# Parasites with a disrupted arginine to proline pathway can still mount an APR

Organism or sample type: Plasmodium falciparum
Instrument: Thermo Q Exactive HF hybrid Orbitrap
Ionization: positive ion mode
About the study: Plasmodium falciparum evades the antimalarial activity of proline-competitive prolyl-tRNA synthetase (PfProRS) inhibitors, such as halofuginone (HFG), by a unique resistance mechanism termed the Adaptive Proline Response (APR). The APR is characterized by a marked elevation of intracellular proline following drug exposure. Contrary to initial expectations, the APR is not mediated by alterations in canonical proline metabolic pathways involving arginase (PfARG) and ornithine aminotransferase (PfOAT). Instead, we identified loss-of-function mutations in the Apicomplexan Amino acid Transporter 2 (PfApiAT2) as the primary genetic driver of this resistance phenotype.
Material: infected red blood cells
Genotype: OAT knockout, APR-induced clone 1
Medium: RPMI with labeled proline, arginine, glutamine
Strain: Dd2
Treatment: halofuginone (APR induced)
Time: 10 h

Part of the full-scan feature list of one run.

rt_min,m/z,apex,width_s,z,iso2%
9.44,118.071,1.9e6,1,-,-
9.44,247.166,1.1e6,7,-,-
9.44,102.128,1.0e6,3,-,-
9.44,116.071,9.6e5,1,-,-
9.44,142.026,9.6e5,7,-,-
9.44,100.076,3.1e6,2,-,-
9.44,187.225,1.4e6,4,-,-
9.44,115.087,5.7e5,1,-,-
9.45,177.122,6.2e5,2,1,-
9.45,141.000,5.2e5,2,-,-
9.45,141.113,4.4e5,6,1,-
9.46,117.074,1.8e6,1,-,-
9.47,136.101,9.9e5,1,-,-
9.47,141.000,5.8e5,1,-,-
9.47,70.065,4.9e5,2,-,-
9.48,100.076,2.9e6,2,-,-
9.48,157.079,2.5e6,2,1,-
9.48,156.077,1.9e6,3,-,-
9.48,219.050,4.5e5,4,-,-
9.48,155.079,1.2e6,1,-,-
9.48,179.061,7.5e5,1,1,-
9.49,178.123,1.7e6,1,-,-
9.49,157.079,3.4e6,1,-,-
9.49,117.074,3.2e6,4,1,41
9.49,155.079,1.4e6,2,1,3
9.49,187.225,1.3e6,3,-,-
9.49,71.062,1.1e6,4,-,-
9.49,177.061,4.1e5,5,-,-
9.50,74.096,2.7e6,2,-,-
9.50,141.000,7.5e5,2,-,-
9.50,70.065,6.7e5,3,1,9
9.51,100.076,3.0e6,1,-,-
9.51,196.170,2.9e6,1,-,-
9.51,72.081,2.4e6,1,-,-
9.51,134.101,1.9e6,2,-,-
9.51,141.959,4.9e5,1,-,-
9.51,73.078,4.8e5,1,-,-
9.52,157.079,2.8e6,1,1,-
9.52,156.077,1.4e6,2,-,-
9.52,155.079,1.3e6,1,-,-
9.52,136.101,1.2e6,2,-,-
9.52,90.104,5.1e5,1,-,-
9.52,196.170,2.8e6,2,-,-
9.52,84.960,1.3e6,3,-,-
9.53,130.086,4.5e5,1,-,-
9.53,102.128,9.2e5,2,-,-
9.53,189.135,7.3e5,1,-,-
9.53,119.075,7.1e5,2,-,-
9.54,130.159,6.9e5,5,-,-
9.55,100.076,3.0e6,3,-,-
9.55,169.095,1.1e6,1,-,-
9.55,179.061,4.2e5,4,-,-
9.55,142.026,6.0e5,8,-,-
9.55,115.087,2.7e6,2,-,-
9.56,118.086,2.6e6,2,-,-
9.56,157.079,2.2e6,2,1,-
9.56,158.027,1.6e6,3,-,-
9.56,191.077,1.4e6,1,-,-
9.56,102.128,9.3e5,2,-,-
9.56,129.102,1.2e6,1,-,-
9.56,155.079,1.1e6,5,1,-
9.56,247.166,9.3e5,71,-,-
9.56,146.165,4.1e5,31,-,-
9.57,175.119,3.2e6,3,-,-
9.57,115.087,2.7e6,5,-,-
9.57,189.135,2.4e6,4,1,15
9.57,90.104,1.8e6,3,1,-
9.57,156.077,1.2e6,6,-,-
9.57,71.062,6.1e5,2,-,-
9.57,167.013,1.7e6,9,-,-
9.58,73.078,1.9e6,2,1,-
9.58,117.074,1.6e6,5,-,-
9.59,74.096,2.6e6,1,-,-
9.59,84.960,1.2e6,6,-,-
9.59,149.117,6.0e5,4,-,-
9.59,191.077,3.9e6,2,1,-
9.59,129.102,3.0e6,2,-,-
9.59,118.086,2.7e6,3,-,-
9.59,359.164,1.6e6,4,-,-
9.59,527.252,1.1e6,3,1,-
9.59,124.087,9.0e5,8,-,-
9.59,71.062,7.0e5,2,-,-
9.59,185.069,5.3e5,6,-,-
9.60,100.076,2.9e6,3,-,-
9.60,148.110,1.2e6,3,-,-
9.60,231.065,1.1e6,5,1,-
9.60,74.096,2.7e6,3,-,-
9.60,158.027,2.3e6,4,-,-
9.60,90.104,1.5e6,3,-,-
9.61,170.098,1.1e6,2,1,-
9.61,102.128,9.5e5,3,-,-
9.61,191.077,3.7e6,2,-,-
9.61,187.225,1.3e6,8,-,-
9.62,129.102,2.3e6,4,1,-
9.62,175.119,3.1e6,5,-,-
9.62,118.086,2.1e6,2,-,-
9.62,331.147,4.7e5,6,1,-
9.63,309.165,8.7e5,6,1,-
9.63,102.128,8.5e5,3,-,-
9.63,117.087,2.9e6,3,-,-
